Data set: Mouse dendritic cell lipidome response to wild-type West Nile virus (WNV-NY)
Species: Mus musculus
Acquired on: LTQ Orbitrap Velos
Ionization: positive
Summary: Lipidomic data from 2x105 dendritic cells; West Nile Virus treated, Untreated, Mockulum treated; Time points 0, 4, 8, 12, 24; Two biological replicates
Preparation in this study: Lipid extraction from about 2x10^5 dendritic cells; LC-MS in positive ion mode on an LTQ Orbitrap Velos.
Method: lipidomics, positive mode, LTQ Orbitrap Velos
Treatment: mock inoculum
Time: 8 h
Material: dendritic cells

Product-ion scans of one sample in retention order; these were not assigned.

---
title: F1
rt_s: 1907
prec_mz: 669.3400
mz_values: [613.2753, 669.3383, 369.1866, 557.2122, 313.1230, 283.1125, 181.0278, 245.0963, 339.1754]
intensity_values: [1000, 968, 563, 268, 106, 49, 40, 28, 24]

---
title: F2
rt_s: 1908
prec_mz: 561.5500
mz_values: [544.5883, 501.4349, 526.6348, 543.4021, 448.7267, 527.3708, 505.2986, 503.3691, 403.3798, 525.5786, 281.8615, 285.7538, 219.2576, 523.9162, 405.0308, 446.6943, 436.1241, 239.0895]
intensity_values: [1000, 460, 359, 357, 311, 258, 231, 222, 210, 166, 155, 148, 144, 142, 116, 88, 84, 82]

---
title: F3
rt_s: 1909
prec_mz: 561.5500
mz_values: [544.5451, 543.4722, 505.4254, 526.5043, 420.7782, 501.5041, 527.6313, 475.2380, 515.3546, 457.5276, 265.1107, 458.4128, 447.3218, 417.4152, 528.3395, 307.1388, 430.2885, 311.0031]
intensity_values: [1000, 928, 302, 294, 205, 176, 164, 155, 133, 112, 106, 88, 87, 81, 76, 71, 69, 68]

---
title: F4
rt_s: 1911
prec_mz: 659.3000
mz_values: [340.3205, 641.5690, 342.2497, 640.5273, 378.3791, 377.2688, 517.9597, 642.4264, 341.2343, 440.3123, 624.5201, 585.6724, 599.4933, 603.4290, 336.3814, 441.3218, 602.4102, 376.3343]
intensity_values: [1000, 524, 343, 321, 314, 297, 296, 294, 289, 281, 226, 206, 201, 195, 191, 173, 172, 169]

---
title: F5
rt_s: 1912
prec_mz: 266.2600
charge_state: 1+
mz_values: [248.2326, 247.2605, 151.1435, 95.0929, 149.1769, 111.0796, 81.0669, 83.0987, 135.1106, 137.0939, 163.1478, 150.0957, 136.1770, 178.2231, 177.1500, 152.1736, 166.1561, 164.1657]
intensity_values: [1000, 640, 99, 98, 94, 93, 89, 73, 69, 65, 58, 51, 50, 49, 45, 42, 41, 37]

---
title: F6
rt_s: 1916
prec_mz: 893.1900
mz_values: [752.5508, 875.8114, 874.7894, 857.6892, 612.1510, 593.7242, 883.9005, 311.3376, 871.2841, 592.6028, 876.5132, 780.7679, 619.5878, 633.7660, 808.5795, 848.7607, 601.3354, 819.5265]
intensity_values: [1000, 714, 644, 622, 552, 538, 534, 526, 437, 406, 364, 362, 324, 314, 310, 296, 285, 277]

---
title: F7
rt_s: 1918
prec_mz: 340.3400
mz_values: [322.3140, 323.2976, 186.0235, 324.9901, 200.0395, 172.0086, 95.0864, 338.2391, 265.2542, 109.1022, 137.1339, 135.1186, 277.1749, 124.0727, 275.0230, 252.2142, 252.2250]
intensity_values: [1000, 204, 184, 143, 142, 99, 96, 83, 76, 71, 66, 60, 53, 52, 51, 47, 46]

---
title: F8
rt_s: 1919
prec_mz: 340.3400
mz_values: [322.3382, 323.3366, 269.2544, 340.3354, 298.2551, 320.3644, 304.2996, 242.0696, 186.0233, 305.3736, 172.0756, 231.1693, 137.1337, 265.3231, 325.0891, 280.3138, 226.1813, 284.2579]
intensity_values: [1000, 418, 160, 132, 127, 106, 99, 79, 75, 68, 58, 55, 53, 49, 47, 47, 47, 46]

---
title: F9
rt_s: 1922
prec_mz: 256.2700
mz_values: [238.1889, 228.1811, 239.2478, 186.1820, 137.0343, 142.0863, 224.1586, 237.2879, 112.0530, 196.1453, 214.1855, 97.0989, 111.0689, 139.1303, 67.0920, 125.0135, 220.1779, 193.0233]
intensity_values: [1000, 448, 380, 185, 145, 132, 131, 113, 110, 95, 94, 86, 85, 69, 65, 63, 60, 59]

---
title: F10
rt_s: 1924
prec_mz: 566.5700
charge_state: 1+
mz_values: [283.2917, 284.2542, 282.2697, 285.2816, 510.2880, 509.2350, 266.2482, 336.2896, 267.3235, 248.2188, 548.5505, 457.0998, 272.3313]
intensity_values: [1000, 888, 375, 320, 232, 78, 50, 41, 41, 30, 23, 21, 20]

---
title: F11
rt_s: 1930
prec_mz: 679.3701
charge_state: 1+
mz_values: [398.2789, 661.3101, 662.3831, 621.3771, 643.4345, 505.4203, 670.7812, 549.4873, 668.1849, 184.1587, 619.4456, 461.4419, 362.3565, 651.5633, 462.4932, 581.3459, 547.4428, 379.7622]
intensity_values: [1000, 485, 373, 190, 168, 155, 140, 110, 88, 78, 77, 73, 65, 63, 60, 53, 48, 47]

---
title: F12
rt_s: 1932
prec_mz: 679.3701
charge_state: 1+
mz_values: [398.2388, 662.5662, 661.6739, 621.5969, 605.5018, 589.3362, 623.3507, 399.3896, 619.7398, 643.4860, 644.5113, 453.4189, 536.4221, 506.3229, 496.0054, 663.6004, 564.4534, 547.5967]
intensity_values: [1000, 457, 456, 171, 149, 127, 125, 123, 100, 95, 90, 80, 75, 74, 73, 72, 65, 62]

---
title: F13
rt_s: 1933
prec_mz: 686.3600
mz_values: [669.5704, 431.0749, 430.0699, 429.1051, 571.3892, 343.0612, 357.1836, 299.3312, 650.6641, 651.4714, 668.3439, 405.3046, 309.1646, 497.6752, 666.2673, 444.4529]
intensity_values: [1000, 133, 86, 78, 77, 76, 69, 53, 51, 47, 45, 39, 34, 26, 25, 22]

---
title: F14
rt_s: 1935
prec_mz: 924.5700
mz_values: [643.4540, 868.6615, 906.5406, 311.3295, 840.4592, 579.4637, 796.4296, 896.4846, 719.5225, 516.1972, 668.5471, 904.7916, 640.8391, 681.9736, 902.0850, 850.4686, 862.9001, 528.0905]
intensity_values: [1000, 945, 900, 548, 453, 452, 337, 329, 292, 289, 276, 268, 220, 184, 160, 146, 143, 140]

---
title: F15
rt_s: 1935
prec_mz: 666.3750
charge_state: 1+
mz_values: [621.3162, 509.1899, 565.2535, 279.1171, 335.1803, 453.1270, 271.2084, 433.1581, 223.0537, 215.1449]
intensity_values: [1000, 415, 146, 113, 100, 88, 73, 68, 44, 34]

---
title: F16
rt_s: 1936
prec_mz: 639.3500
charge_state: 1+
mz_values: [583.2543, 527.1915, 582.2510, 526.1886, 394.0942, 395.0958, 393.0894, 433.1578, 338.0317, 331.1340]
intensity_values: [1000, 272, 218, 122, 81, 72, 47, 28, 25, 21]

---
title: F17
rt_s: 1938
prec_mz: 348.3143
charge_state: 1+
mz_values: [151.0574, 152.1360, 330.2950, 331.3802, 133.0720, 89.1265, 304.2342, 280.3247, 234.1736, 339.7355, 272.7959, 258.0881, 291.2007, 90.0829, 263.0140, 292.3555, 302.3683, 293.1522]
intensity_values: [1000, 453, 351, 268, 202, 177, 148, 83, 63, 60, 59, 56, 54, 49, 48, 40, 39, 38]

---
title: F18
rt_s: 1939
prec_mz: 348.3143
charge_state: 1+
mz_values: [151.0247, 152.1018, 330.3173, 286.3039, 133.1265, 331.3229, 304.3605, 292.2430, 250.2896, 289.2305, 153.0908, 134.1777, 235.2003, 260.2034, 229.2334, 226.1750, 137.9661, 312.3806]
intensity_values: [1000, 395, 236, 221, 186, 182, 125, 121, 108, 102, 63, 62, 55, 48, 46, 45, 44, 43]

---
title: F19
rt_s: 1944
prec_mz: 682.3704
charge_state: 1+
mz_values: [581.2482, 525.1847, 393.0900, 637.3078, 337.0267, 469.1209, 264.2720]
intensity_values: [1000, 398, 199, 115, 108, 52, 29]

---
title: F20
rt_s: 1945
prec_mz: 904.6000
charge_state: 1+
mz_values: [623.8583, 887.8069, 887.0698, 622.4197, 624.8143, 603.6968, 605.5139, 580.8445, 647.7220, 311.2264, 771.7212, 631.7483, 716.7065, 674.1141, 826.5032, 341.3589, 773.7792, 895.8207]
intensity_values: [1000, 926, 754, 538, 523, 436, 433, 289, 243, 203, 166, 154, 146, 129, 129, 120, 116, 115]

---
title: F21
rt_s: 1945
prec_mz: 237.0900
mz_values: [195.0381, 116.9692, 134.9799, 152.9907]
intensity_values: [1000, 674, 113, 35]

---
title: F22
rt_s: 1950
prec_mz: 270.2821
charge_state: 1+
mz_values: [252.2751, 224.1365, 253.2141, 217.0668, 234.2595, 206.2216, 242.2650, 241.0979, 141.1750, 151.1013, 140.1575, 129.0862, 210.1649, 86.0883, 106.9587, 240.0668, 108.0803, 97.1278]
intensity_values: [1000, 195, 172, 131, 130, 124, 102, 86, 75, 68, 57, 53, 53, 51, 50, 49, 45, 41]

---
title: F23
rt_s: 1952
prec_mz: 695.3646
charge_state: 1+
mz_values: [677.4727, 637.4250, 678.4128, 622.3892, 621.5518, 639.3405, 635.4012, 597.5892, 652.7833, 551.4323, 686.4397, 478.2681, 673.9561, 505.4424, 386.7999, 634.0379, 554.9467, 650.7015]
intensity_values: [1000, 800, 706, 634, 588, 403, 307, 265, 257, 222, 216, 184, 182, 177, 170, 169, 169, 165]

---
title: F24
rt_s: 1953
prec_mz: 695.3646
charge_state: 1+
mz_values: [622.5032, 637.4110, 639.4337, 677.4005, 678.3370, 687.0555, 659.5640, 610.0111, 481.2966, 414.3329, 413.0906, 251.7473, 621.6828, 660.5734, 592.4979, 675.2487, 651.4910, 546.5173]
intensity_values: [1000, 542, 518, 436, 340, 308, 257, 193, 191, 191, 184, 170, 160, 160, 150, 123, 116, 110]

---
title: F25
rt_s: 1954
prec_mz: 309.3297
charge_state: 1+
mz_values: [291.3323, 111.1165, 292.2131, 253.2302, 211.1747, 151.1299, 235.2283, 281.2237, 273.3177, 263.2466, 239.2861, 123.1282, 277.2080, 249.2487, 183.1263, 179.1938, 209.1318, 169.1112]
intensity_values: [1000, 107, 89, 75, 74, 72, 71, 69, 68, 67, 66, 62, 57, 54, 43, 40, 39, 38]

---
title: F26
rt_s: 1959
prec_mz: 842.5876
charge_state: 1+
mz_values: [560.4629, 824.4508, 585.3595, 587.6031, 784.5327, 787.4368, 572.5171, 825.5839, 656.2451, 644.3951, 559.5131, 808.2040, 617.6876, 566.6449, 786.3411, 670.8536, 601.5074, 748.7056]
intensity_values: [1000, 918, 706, 678, 676, 577, 572, 480, 427, 419, 409, 395, 385, 382, 372, 364, 360, 357]

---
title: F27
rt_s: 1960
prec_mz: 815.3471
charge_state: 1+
mz_values: [195.0381, 116.9691, 184.0752, 211.7871, 495.9225, 574.1836, 245.1561, 485.7686, 318.3649, 112.9693, 740.2789, 444.1882, 313.8100]
intensity_values: [1000, 524, 185, 50, 49, 45, 44, 43, 41, 40, 40, 39, 39]

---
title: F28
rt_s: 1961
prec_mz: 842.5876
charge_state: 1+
mz_values: [782.3951, 833.1113, 824.7678, 523.5548, 599.4415, 560.5095, 587.5959, 586.4884, 585.5109, 559.3893, 551.5420, 521.3069, 825.5981, 561.4076, 614.4279, 784.5289, 311.2539, 425.3069]
intensity_values: [1000, 997, 984, 958, 930, 831, 815, 719, 666, 642, 634, 603, 582, 553, 508, 502, 474, 456]

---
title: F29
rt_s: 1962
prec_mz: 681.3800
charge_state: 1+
mz_values: [622.4533, 311.3326, 663.4705, 664.7059, 673.1077, 651.1479, 621.4987, 195.1045, 627.3373, 464.4106, 387.2122, 661.2113, 645.2846, 547.0120, 515.2317, 608.8629, 308.9356, 596.3619]
intensity_values: [1000, 319, 319, 302, 267, 258, 209, 163, 124, 95, 92, 92, 86, 82, 82, 81, 81, 78]

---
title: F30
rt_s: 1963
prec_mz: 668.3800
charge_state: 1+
mz_values: [623.3231, 511.1967, 510.1941, 567.2606, 622.3194, 336.1845, 566.2567, 279.1180, 272.2106, 280.1210, 335.1793, 454.1302, 281.1231, 455.1308, 509.1904, 337.1852]
intensity_values: [1000, 237, 135, 120, 113, 50, 43, 35, 31, 30, 29, 29, 28, 25, 24, 23]
